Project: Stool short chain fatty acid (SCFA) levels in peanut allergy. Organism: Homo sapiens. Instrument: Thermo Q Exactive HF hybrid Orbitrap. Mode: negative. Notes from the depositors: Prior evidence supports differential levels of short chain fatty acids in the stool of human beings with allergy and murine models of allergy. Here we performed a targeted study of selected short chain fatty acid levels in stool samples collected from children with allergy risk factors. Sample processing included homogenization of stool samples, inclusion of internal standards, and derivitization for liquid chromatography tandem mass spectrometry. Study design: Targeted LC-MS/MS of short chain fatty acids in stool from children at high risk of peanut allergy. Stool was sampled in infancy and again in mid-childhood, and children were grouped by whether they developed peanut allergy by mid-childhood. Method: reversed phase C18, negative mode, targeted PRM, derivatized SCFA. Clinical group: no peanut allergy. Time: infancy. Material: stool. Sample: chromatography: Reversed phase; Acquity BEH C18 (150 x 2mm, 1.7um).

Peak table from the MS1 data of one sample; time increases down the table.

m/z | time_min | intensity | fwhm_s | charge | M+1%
213.8874 | 4.98 | 5.1e3 | 17 | - | -
195.9066 | 4.98 | 4.4e3 | 2 | - | -
171.0292 | 4.98 | 4.2e3 | 4 | - | -
271.0439 | 4.99 | 2.0e4 | 4 | - | -
316.9063 | 4.99 | 1.1e4 | 97 | - | -
204.9663 | 4.99 | 4.4e3 | 9 | - | -
339.0312 | 4.99 | 4.1e3 | 2 | - | -
166.9071 | 4.99 | 3.7e3 | 2 | - | -
196.9465 | 4.99 | 1.7e4 | 12 | - | -
186.1130 | 4.99 | 8.7e3 | 4 | - | -
196.8943 | 4.99 | 5.8e3 | 50 | - | -
276.9223 | 4.99 | 5.3e3 | 7 | - | -
323.9094 | 4.99 | 4.3e3 | 3 | - | -
208.9733 | 4.99 | 4.3e3 | 6 | - | -
261.9198 | 4.99 | 4.0e3 | 1 | - | -
198.8849 | 4.99 | 5.3e3 | 9 | - | -
154.8977 | 4.99 | 5.1e3 | 44 | - | -
489.8715 | 4.99 | 4.6e3 | 4 | - | -
216.9092 | 4.99 | 3.7e3 | 3 | - | -
227.0385 | 5.00 | 8.6e3 | 9 | - | -
150.9460 | 5.00 | 6.4e3 | 31 | - | -
257.0491 | 5.00 | 4.3e3 | 4 | - | -
303.9378 | 5.00 | 4.2e3 | 3 | - | -
464.8791 | 5.00 | 4.2e3 | 3 | - | -
271.0649 | 5.00 | 4.2e3 | 4 | - | -
430.8630 | 5.00 | 4.0e3 | 2 | - | -
259.9097 | 5.00 | 6.0e3 | 12 | - | -
248.9095 | 5.00 | 5.9e3 | 34 | - | -
395.9618 | 5.00 | 3.8e3 | 2 | - | -
264.9287 | 5.01 | 5.6e3 | 2 | - | -
181.9313 | 5.01 | 5.4e3 | 4 | - | -
255.8818 | 5.01 | 5.0e3 | 3 | - | -
194.9268 | 5.01 | 4.2e3 | 2 | - | -
204.9020 | 5.01 | 4.2e3 | 5 | - | -
186.0014 | 5.01 | 5.9e3 | 11 | - | -
248.8910 | 5.01 | 5.7e3 | 2 | - | -
252.8832 | 5.01 | 4.2e3 | 3 | - | -
211.0973 | 5.02 | 4.7e3 | 16 | - | -
373.9056 | 5.02 | 4.1e3 | 5 | - | -
263.8896 | 5.02 | 3.7e3 | 3 | - | -
268.0942 | 5.03 | 8.6e3 | 4 | - | -
310.0684 | 5.03 | 5.7e3 | 2 | - | -
162.8383 | 5.03 | 4.8e3 | 7 | - | -
255.9510 | 5.03 | 4.4e3 | 2 | - | -
296.8905 | 5.03 | 4.3e3 | 4 | - | -
226.9005 | 5.03 | 6.7e3 | 19 | - | -
207.9185 | 5.03 | 6.5e3 | 1 | - | -
157.8716 | 5.04 | 8.6e3 | 20 | - | -
295.1049 | 5.04 | 6.6e3 | 3 | - | -
249.0302 | 5.04 | 6.4e3 | 11 | - | -
365.8895 | 5.04 | 5.4e3 | 4 | - | -
340.8865 | 5.04 | 4.3e3 | 5 | - | -
218.9632 | 5.04 | 3.9e3 | 5 | - | -
235.9904 | 5.04 | 1.3e4 | 4 | - | -
207.9840 | 5.04 | 6.6e3 | 4 | - | -
200.9401 | 5.04 | 5.2e3 | 9 | - | -
283.9544 | 5.04 | 4.9e3 | 5 | - | -
395.9617 | 5.04 | 4.0e3 | 2 | - | -
174.9964 | 5.05 | 7.4e3 | 4 | - | -
428.0927 | 5.05 | 5.4e3 | 5 | - | -
227.0383 | 5.05 | 7.8e3 | 4 | - | -
166.0138 | 5.05 | 7.0e3 | 17 | - | -
265.9279 | 5.05 | 4.6e3 | 5 | - | -
259.9097 | 5.05 | 4.0e3 | 3 | - | -
278.8535 | 5.05 | 3.8e3 | 3 | - | -
329.9374 | 5.05 | 3.8e3 | 2 | - | -
159.0848 | 5.06 | 6.6e3 | 9 | - | -
198.8850 | 5.06 | 5.5e3 | 1 | - | -
216.9283 | 5.06 | 4.9e3 | 4 | - | -
170.8702 | 5.06 | 4.4e3 | 5 | - | -
231.8713 | 5.06 | 4.2e3 | 2 | - | -
327.8597 | 5.06 | 4.1e3 | 3 | - | -
358.0818 | 5.06 | 5.6e3 | 2 | - | -
198.0461 | 5.06 | 5.1e3 | 11 | - | -
160.9147 | 5.06 | 4.8e3 | 3 | - | -
455.0617 | 5.06 | 4.5e3 | 2 | - | -
228.9826 | 5.07 | 4.9e3 | 12 | - | -
268.8430 | 5.07 | 4.0e3 | 4 | - | -
360.1053 | 5.07 | 1.8e4 | 5 | - | -
493.0596 | 5.07 | 9.1e3 | 3 | - | -
215.0922 | 5.07 | 6.6e3 | 46 | - | -
185.9156 | 5.07 | 5.8e3 | 24 | - | -
248.8910 | 5.07 | 5.7e3 | 7 | - | -
159.8686 | 5.07 | 4.7e3 | 6 | - | -
471.0774 | 5.08 | 1.9e4 | 3 | - | -
420.0803 | 5.08 | 6.3e3 | 4 | - | -
244.8882 | 5.08 | 4.7e3 | 3 | - | -
323.9094 | 5.08 | 4.5e3 | 5 | - | -
455.0522 | 5.08 | 4.3e3 | 2 | - | -
204.9663 | 5.08 | 3.8e3 | 4 | - | -
393.0613 | 5.08 | 2.0e4 | 3 | - | -
403.0900 | 5.08 | 1.1e4 | 3 | - | -
174.9144 | 5.08 | 7.7e3 | 11 | - | -
225.1131 | 5.08 | 6.9e3 | 5 | - | -
186.0014 | 5.08 | 6.2e3 | 21 | - | -
280.9196 | 5.08 | 6.0e3 | 46 | - | -
213.9184 | 5.09 | 5.3e3 | 4 | - | -
174.9976 | 5.09 | 4.8e3 | 1 | - | -
181.9169 | 5.09 | 4.6e3 | 13 | - | -
194.9268 | 5.09 | 4.5e3 | 7 | - | -
